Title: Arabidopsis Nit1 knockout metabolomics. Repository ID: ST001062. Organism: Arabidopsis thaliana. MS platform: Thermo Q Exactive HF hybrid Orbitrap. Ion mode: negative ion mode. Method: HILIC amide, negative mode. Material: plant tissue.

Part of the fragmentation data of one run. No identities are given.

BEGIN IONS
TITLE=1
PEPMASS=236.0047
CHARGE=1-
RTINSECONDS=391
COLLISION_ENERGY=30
61.987 999
142.998 111
END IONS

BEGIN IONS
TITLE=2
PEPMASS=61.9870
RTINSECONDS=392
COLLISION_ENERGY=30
61.987 999
END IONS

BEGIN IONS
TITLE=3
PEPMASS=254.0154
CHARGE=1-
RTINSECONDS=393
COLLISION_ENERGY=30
61.987 999
END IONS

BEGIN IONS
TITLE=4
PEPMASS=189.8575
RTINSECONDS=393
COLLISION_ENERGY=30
61.987 161
143.864 999
161.875 474
189.858 145
END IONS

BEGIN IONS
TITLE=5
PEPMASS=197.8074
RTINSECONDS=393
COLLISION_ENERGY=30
160.841 355
162.838 967
197.808 999
END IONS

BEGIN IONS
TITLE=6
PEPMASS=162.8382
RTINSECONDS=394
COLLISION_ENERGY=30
119.049 5
162.838 999
END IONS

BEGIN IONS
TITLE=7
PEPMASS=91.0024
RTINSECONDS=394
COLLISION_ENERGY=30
50.604 903
74.659 999
78.955 923
END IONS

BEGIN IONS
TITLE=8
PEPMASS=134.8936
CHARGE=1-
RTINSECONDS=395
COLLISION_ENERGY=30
99.925 17
134.894 999
END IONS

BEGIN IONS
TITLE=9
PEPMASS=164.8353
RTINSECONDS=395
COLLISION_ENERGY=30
150.029 8
164.835 999
END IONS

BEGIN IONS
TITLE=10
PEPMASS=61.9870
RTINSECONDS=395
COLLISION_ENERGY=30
61.987 999
END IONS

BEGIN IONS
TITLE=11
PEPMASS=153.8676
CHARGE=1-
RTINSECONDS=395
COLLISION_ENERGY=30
153.831 6
153.868 999
153.898 5
154.013 14
END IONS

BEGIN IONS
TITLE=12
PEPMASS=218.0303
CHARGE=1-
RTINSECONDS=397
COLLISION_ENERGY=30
72.992 999
100.003 566
END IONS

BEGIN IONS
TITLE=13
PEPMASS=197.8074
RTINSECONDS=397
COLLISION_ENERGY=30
160.841 384
162.838 999
197.807 975
END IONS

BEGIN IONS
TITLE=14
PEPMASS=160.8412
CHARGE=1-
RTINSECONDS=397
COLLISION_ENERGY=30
57.033 16
59.012 11
87.008 20
99.044 26
101.023 8
160.841 999
END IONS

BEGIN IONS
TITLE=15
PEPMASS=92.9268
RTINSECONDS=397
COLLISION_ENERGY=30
92.927 999
END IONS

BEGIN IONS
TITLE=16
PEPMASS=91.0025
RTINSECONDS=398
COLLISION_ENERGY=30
65.021 977
65.709 985
75.085 999
END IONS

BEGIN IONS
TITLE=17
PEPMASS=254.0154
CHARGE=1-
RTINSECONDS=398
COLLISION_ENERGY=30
61.987 999
217.850 78
END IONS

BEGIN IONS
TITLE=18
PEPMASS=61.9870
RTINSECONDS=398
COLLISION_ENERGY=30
61.987 999
END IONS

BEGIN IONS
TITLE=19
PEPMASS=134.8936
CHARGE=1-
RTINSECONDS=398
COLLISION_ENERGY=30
99.925 17
134.894 999
END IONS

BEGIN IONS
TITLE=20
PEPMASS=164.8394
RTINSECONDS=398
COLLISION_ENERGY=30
75.008 13
87.008 7
105.018 7
121.998 5
150.027 18
164.836 999
END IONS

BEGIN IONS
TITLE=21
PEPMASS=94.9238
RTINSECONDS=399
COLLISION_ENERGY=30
76.969 15
78.561 12
94.924 999
END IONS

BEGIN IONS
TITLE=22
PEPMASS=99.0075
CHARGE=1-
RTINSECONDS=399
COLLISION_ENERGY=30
71.013 999
99.008 69
END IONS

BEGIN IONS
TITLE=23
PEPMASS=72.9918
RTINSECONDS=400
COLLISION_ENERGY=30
72.992 999
END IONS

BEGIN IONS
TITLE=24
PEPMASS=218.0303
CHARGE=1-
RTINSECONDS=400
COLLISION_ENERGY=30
72.992 999
100.003 530
END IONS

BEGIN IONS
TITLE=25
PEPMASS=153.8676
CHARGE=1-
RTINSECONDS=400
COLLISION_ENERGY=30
153.838 8
153.868 999
153.905 5
END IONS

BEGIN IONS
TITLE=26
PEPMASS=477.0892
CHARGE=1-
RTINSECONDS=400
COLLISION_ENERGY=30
108.021 82
152.011 170
153.018 179
285.062 999
END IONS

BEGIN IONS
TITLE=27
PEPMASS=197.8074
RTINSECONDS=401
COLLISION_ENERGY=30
160.841 304
162.838 834
197.808 999
END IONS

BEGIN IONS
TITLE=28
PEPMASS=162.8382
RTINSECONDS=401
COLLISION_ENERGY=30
61.987 76
162.838 999
END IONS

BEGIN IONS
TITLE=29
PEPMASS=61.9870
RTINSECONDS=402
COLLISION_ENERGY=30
61.987 999
END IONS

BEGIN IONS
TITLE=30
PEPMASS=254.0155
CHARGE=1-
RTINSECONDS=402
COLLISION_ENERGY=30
61.987 999
217.850 76
END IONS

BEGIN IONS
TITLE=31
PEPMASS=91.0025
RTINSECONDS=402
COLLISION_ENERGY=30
55.298 985
55.304 782
57.507 999
61.186 879
76.616 886
END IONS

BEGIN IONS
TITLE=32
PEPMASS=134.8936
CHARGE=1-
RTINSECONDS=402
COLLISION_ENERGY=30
99.925 12
134.894 999
END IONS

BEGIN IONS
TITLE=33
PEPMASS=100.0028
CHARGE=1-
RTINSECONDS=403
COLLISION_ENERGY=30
50.985 43
54.839 49
57.476 44
57.728 48
72.992 999
END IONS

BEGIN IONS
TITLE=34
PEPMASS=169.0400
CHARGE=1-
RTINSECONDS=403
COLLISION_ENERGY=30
169.006 9
169.013 7
169.040 999
169.075 8
169.083 8
END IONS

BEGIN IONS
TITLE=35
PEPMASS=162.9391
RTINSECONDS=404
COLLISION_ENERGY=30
52.347 35
54.205 40
61.987 999
71.082 37
75.534 38
81.550 43
103.378 37
END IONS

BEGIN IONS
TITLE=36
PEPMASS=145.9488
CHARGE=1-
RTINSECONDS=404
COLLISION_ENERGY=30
61.987 999
81.697 86
115.384 97
131.587 83
END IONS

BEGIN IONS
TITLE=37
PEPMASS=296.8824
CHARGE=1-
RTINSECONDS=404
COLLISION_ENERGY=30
128.959 999
END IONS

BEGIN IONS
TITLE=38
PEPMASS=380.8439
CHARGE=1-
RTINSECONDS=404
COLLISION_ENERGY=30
128.959 999
END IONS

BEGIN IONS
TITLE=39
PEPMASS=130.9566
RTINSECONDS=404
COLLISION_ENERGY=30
51.250 999
82.596 788
84.735 869
91.075 880
91.621 846
94.532 844
98.857 975
118.219 974
END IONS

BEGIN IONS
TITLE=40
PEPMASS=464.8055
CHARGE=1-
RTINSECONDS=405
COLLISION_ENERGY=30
128.959 999
END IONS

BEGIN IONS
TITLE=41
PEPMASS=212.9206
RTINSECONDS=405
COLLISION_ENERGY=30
63.961 37
64.969 63
67.074 31
82.904 30
128.959 999
149.116 62
185.036 45
END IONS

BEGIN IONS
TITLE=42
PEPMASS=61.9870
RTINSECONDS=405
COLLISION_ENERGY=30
61.987 999
END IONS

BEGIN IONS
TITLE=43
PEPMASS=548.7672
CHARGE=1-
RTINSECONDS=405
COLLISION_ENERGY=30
128.959 999
212.920 68
296.882 86
END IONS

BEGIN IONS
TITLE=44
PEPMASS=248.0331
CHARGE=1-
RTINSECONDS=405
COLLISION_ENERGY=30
72.008 60
147.044 235
164.071 999
END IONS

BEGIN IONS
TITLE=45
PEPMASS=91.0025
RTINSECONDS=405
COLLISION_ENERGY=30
68.676 806
72.322 892
74.314 999
END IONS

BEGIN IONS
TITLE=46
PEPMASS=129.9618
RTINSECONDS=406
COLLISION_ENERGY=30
74.294 772
75.195 999
92.106 814
102.386 999
END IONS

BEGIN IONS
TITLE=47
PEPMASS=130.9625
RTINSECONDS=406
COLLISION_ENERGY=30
52.071 702
55.233 628
56.028 729
108.509 752
108.899 999
110.466 818
END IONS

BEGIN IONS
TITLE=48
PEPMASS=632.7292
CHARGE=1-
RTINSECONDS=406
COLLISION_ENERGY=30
128.959 999
212.920 66
296.883 138
END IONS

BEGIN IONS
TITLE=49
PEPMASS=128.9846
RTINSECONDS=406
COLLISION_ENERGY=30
63.966 999
64.364 808
65.100 876
69.449 861
120.887 949
END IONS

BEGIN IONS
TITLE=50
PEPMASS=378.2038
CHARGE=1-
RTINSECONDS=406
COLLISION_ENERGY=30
115.087 99
116.071 659
119.049 24
129.103 51
155.082 54
218.119 235
228.172 192
261.124 162
272.162 90
334.217 20
378.204 999
END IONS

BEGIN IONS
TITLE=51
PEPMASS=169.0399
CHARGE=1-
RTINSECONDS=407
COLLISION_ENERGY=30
67.896 11
76.103 11
101.864 9
169.040 999
END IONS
